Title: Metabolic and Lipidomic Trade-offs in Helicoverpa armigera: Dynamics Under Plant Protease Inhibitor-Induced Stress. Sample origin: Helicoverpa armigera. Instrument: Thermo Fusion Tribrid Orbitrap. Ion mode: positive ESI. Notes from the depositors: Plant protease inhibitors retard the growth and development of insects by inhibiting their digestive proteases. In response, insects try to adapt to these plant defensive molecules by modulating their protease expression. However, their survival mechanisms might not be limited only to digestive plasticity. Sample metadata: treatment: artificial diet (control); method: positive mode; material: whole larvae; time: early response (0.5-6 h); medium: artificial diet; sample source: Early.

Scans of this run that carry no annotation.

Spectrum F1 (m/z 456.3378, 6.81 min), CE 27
mz <- c(456.3351, 397.3285, 295.2975, 144.1010, 85.0280)
intensity <- c(100, 12, 2, 2, 49)

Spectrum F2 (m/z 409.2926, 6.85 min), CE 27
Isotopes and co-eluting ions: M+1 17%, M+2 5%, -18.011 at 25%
mz <- c(409.2895, 391.3534, 376.2586, 316.2346, 251.1797, 250.1751, 195.1212, 109.0637, 89.0589, 81.0179)
intensity <- c(100, 3, 2, 3, 4, 2, 3, 2, 4, 4)

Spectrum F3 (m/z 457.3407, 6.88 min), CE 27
mz <- c(457.3376, 398.3313, 296.3009, 257.2650, 256.2615, 228.2022, 227.1988, 86.0313, 85.0279)
intensity <- c(100, 10, 2, 25, 19, 17, 17, 5, 38)

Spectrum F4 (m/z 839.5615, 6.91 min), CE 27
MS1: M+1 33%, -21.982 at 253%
mz <- c(839.5556, 780.4799, 656.4899, 655.4851, 86.0957)
intensity <- c(10, 24, 100, 16, 4)

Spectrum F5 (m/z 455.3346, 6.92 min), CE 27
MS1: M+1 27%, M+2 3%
mz <- c(455.4063, 455.3914, 455.3312, 455.2712, 455.2562)
intensity <- c(1, 1, 100, 1, 1)

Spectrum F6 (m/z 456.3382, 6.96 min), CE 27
mz <- c(456.3365, 397.3288, 256.2618, 255.2302, 228.2307, 227.1992, 85.0280)
intensity <- c(65, 5, 36, 84, 100, 29, 17)

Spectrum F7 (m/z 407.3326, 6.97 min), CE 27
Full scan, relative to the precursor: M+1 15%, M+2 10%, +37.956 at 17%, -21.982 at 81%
mz <- c(407.3298, 361.3243, 360.3206, 339.1521)
intensity <- c(64, 100, 4, 5)

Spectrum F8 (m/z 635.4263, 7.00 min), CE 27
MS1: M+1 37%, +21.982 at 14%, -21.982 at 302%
mz <- c(635.4214, 617.4120, 517.3233, 463.3134, 357.1986, 341.2039, 339.1883, 226.9498, 217.0797, 158.9632)
intensity <- c(100, 16, 2, 2, 2, 8, 10, 11, 3, 3)

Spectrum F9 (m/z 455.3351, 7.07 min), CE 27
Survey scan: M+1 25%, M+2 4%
mz <- c(455.4059, 455.3913, 455.3311, 455.2559)
intensity <- c(1, 1, 100, 1)

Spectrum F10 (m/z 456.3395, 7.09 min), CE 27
mz <- c(456.3383, 256.2618, 255.2302, 228.2307, 227.1992, 85.0280)
intensity <- c(14, 12, 83, 100, 9, 6)

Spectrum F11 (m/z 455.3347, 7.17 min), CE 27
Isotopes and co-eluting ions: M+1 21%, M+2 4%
mz <- c(455.4060, 455.3311, 455.2563)
intensity <- c(1, 100, 1)

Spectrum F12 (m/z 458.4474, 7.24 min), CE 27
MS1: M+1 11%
mz <- c(458.4444, 285.2675, 284.2645, 283.2611, 256.2332, 229.2343, 228.2308, 202.2061, 201.2030, 200.1995)
intensity <- c(100, 13, 14, 5, 1, 1, 1, 6, 16, 13)
